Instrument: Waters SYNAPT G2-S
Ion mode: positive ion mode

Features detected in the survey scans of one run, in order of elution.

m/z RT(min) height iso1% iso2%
439.099 1.23 9.2e2 - -
134.071 1.23 9.1e2 - -
413.153 1.23 8.7e2 - -
268.093 1.23 7.9e2 - -
290.135 1.23 7.7e2 - -
210.111 1.23 7.4e2 - -
336.104 1.23 7.2e2 - -
323.182 1.23 6.5e2 - -
294.132 1.23 6.2e2 - -
307.149 1.23 5.9e2 - -
221.092 1.23 5.9e2 - -
311.107 1.23 4.6e2 - -
267.077 1.25 1.2e3 - -
358.146 1.25 1.1e3 - -
292.059 1.25 9.0e2 - -
325.142 1.25 7.3e2 - -
389.155 1.25 5.9e2 - -
442.118 1.25 5.7e2 - -
192.065 1.25 5.5e2 - -
220.097 1.25 4.9e2 - -
343.134 1.25 4.8e2 - -
331.078 1.25 4.3e2 - -
417.116 1.27 1.9e3 - -
272.092 1.27 1.4e3 - -
284.091 1.27 1.4e3 - -
170.093 1.27 1.1e3 - -
143.041 1.27 1.0e3 - -
276.083 1.27 9.9e2 - -
348.114 1.27 7.5e2 - -
240.085 1.27 6.4e2 - -
269.136 1.27 5.9e2 - -
250.091 1.27 5.5e2 - -
416.262 1.27 5.2e2 - -
150.066 1.27 4.9e2 - -
425.177 1.27 4.5e2 - -
156.084 1.28 1.6e3 - -
226.069 1.28 1.5e3 - -
387.162 1.28 1.5e3 - -
197.103 1.28 1.2e3 - -
230.092 1.28 1.2e3 - -
239.103 1.28 1.2e3 - -
455.168 1.28 8.6e2 - -
154.051 1.28 8.3e2 - -
421.124 1.28 8.2e2 - -
286.089 1.28 7.9e2 - -
417.136 1.28 7.7e2 - -
439.192 1.28 7.4e2 - -
251.163 1.28 6.8e2 - -
152.082 1.28 6.3e2 - -
437.101 1.28 6.2e2 - -
359.166 1.28 6.2e2 - -
249.124 1.28 5.7e2 - -
375.129 1.28 5.7e2 - -
313.086 1.28 5.4e2 - -
253.142 1.28 5.2e2 - -
203.081 1.28 4.6e2 - -
161.071 1.28 4.1e2 - -
425.156 1.30 2.3e3 - -
397.146 1.30 1.6e3 - -
227.101 1.30 1.2e3 - -
256.116 1.30 1.1e3 - -
301.125 1.30 1.1e3 - -
186.087 1.30 9.4e2 - -
309.165 1.30 9.3e2 - -
248.104 1.30 9.0e2 - -
173.092 1.30 8.2e2 - -
229.119 1.30 7.2e2 - -
280.154 1.30 6.8e2 - -
557.067 1.30 6.8e2 - -
205.098 1.30 6.7e2 - -
425.102 1.30 5.8e2 - -
415.135 1.30 5.4e2 - -
236.090 1.30 5.3e2 - -
265.125 1.30 5.0e2 - -
439.228 1.30 4.9e2 - -
309.087 1.30 4.9e2 - -
305.087 1.32 2.1e3 - -
321.059 1.32 2.0e3 - -
248.126 1.32 1.8e3 - -
329.155 1.32 1.8e3 - -
119.036 1.32 1.4e3 - -
295.151 1.32 1.3e3 - -
413.120 1.32 1.2e3 - -
246.022 1.32 1.2e3 - -
212.103 1.32 1.2e3 - -
178.107 1.32 9.7e2 - -
308.085 1.32 9.3e2 - -
299.159 1.32 8.9e2 - -
301.212 1.32 8.1e2 - -
270.095 1.32 8.0e2 - -
273.094 1.32 8.0e2 - -
323.108 1.32 7.9e2 - -
180.138 1.32 7.9e2 - -
203.110 1.32 7.5e2 - -
381.185 1.32 7.4e2 - -
429.130 1.32 7.2e2 - -
215.103 1.32 7.1e2 - -
258.113 1.32 6.9e2 - -
271.097 1.32 6.9e2 - -
195.101 1.32 6.8e2 - -
328.142 1.32 6.6e2 - -
277.140 1.32 6.4e2 - -
224.059 1.32 6.3e2 - -
319.150 1.32 6.2e2 - -
291.120 1.32 6.2e2 - -
284.148 1.32 6.1e2 - -
275.100 1.32 6.1e2 - -
290.118 1.32 6.0e2 - -
331.126 1.32 5.8e2 - -
220.134 1.32 5.8e2 - -
207.101 1.32 5.7e2 - -
304.114 1.32 5.7e2 - -
231.081 1.32 5.5e2 - -
280.116 1.32 5.5e2 - -
140.034 1.32 5.5e2 - -
152.034 1.32 5.5e2 - -
312.139 1.32 4.6e2 - -
445.112 1.32 4.4e2 - -
356.240 1.32 4.3e2 - -
339.177 1.32 4.2e2 - -
208.095 1.33 2.3e3 - -
122.024 1.33 1.9e3 - -
257.113 1.33 1.9e3 - -
238.105 1.33 1.8e3 - -
367.156 1.33 1.7e3 - -
210.076 1.33 1.7e3 - -
130.086 1.33 1.5e3 - -
324.058 1.33 1.3e3 - -
180.087 1.33 1.3e3 - -
138.055 1.33 1.2e3 - -
216.134 1.33 1.1e3 - -
190.122 1.33 1.1e3 - -
194.102 1.33 1.1e3 - -
216.063 1.33 1.1e3 - -
195.149 1.33 1.1e3 - -
297.167 1.33 1.0e3 - -
401.154 1.33 1.0e3 - -
230.079 1.33 9.9e2 - -
252.107 1.33 9.8e2 - -
206.081 1.33 9.7e2 - -
321.167 1.33 9.6e2 - -
212.126 1.33 9.4e2 - -
195.076 1.33 8.6e2 - -
313.133 1.33 8.6e2 - -
300.217 1.33 8.4e2 - -
214.107 1.33 8.3e2 - -
278.044 1.33 7.8e2 - -
520.116 1.33 7.7e2 - -
286.105 1.33 7.7e2 - -
123.079 1.33 7.7e2 - -
423.139 1.33 7.5e2 - -
350.122 1.33 7.3e2 - -
174.092 1.33 7.3e2 - -
254.138 1.33 7.0e2 - -
397.164 1.33 6.5e2 - -
235.151 1.33 6.5e2 - -
243.134 1.33 6.3e2 - -
328.212 1.33 6.1e2 - -
216.102 1.33 5.9e2 - -
162.091 1.33 5.6e2 - -
269.148 1.33 5.2e2 - -
387.139 1.33 5.0e2 - -
251.137 1.33 4.8e2 - -
186.124 1.33 4.6e2 - -
222.112 1.33 4.6e2 - -
265.154 1.33 4.5e2 - -
114.055 1.33 4.3e2 - -
226.180 1.33 4.1e2 - -
234.113 1.33 4.0e2 - -
166.123 1.35 2.2e3 - -
187.122 1.35 1.1e3 - -
126.066 1.35 1.1e3 - -
143.082 1.35 1.1e3 - -
219.116 1.35 9.7e2 - -
121.065 1.35 9.7e2 - -
403.116 1.35 9.4e2 - -
218.078 1.35 8.8e2 - -
308.104 1.35 8.5e2 - -
262.067 1.35 8.5e2 - -
200.091 1.35 8.3e2 - -
334.337 1.35 7.6e2 - -
187.108 1.35 6.5e2 - -
405.132 1.35 6.4e2 - -
229.155 1.35 6.2e2 - -
391.117 1.35 6.1e2 - -
139.087 1.35 6.1e2 - -
125.096 1.35 5.7e2 - -
234.096 1.35 5.4e2 - -
219.137 1.35 5.3e2 - -
423.086 1.35 5.3e2 - -
255.102 1.35 5.1e2 - -
249.112 1.35 5.1e2 - -
206.046 1.35 5.0e2 - -
409.162 1.35 4.9e2 - -
240.268 1.35 4.6e2 - -
194.117 1.38 1.5e3 - -
172.133 1.38 1.5e3 - -
178.122 1.38 9.3e2 - -
159.007 1.38 8.4e2 - -
437.162 1.38 7.9e2 - -
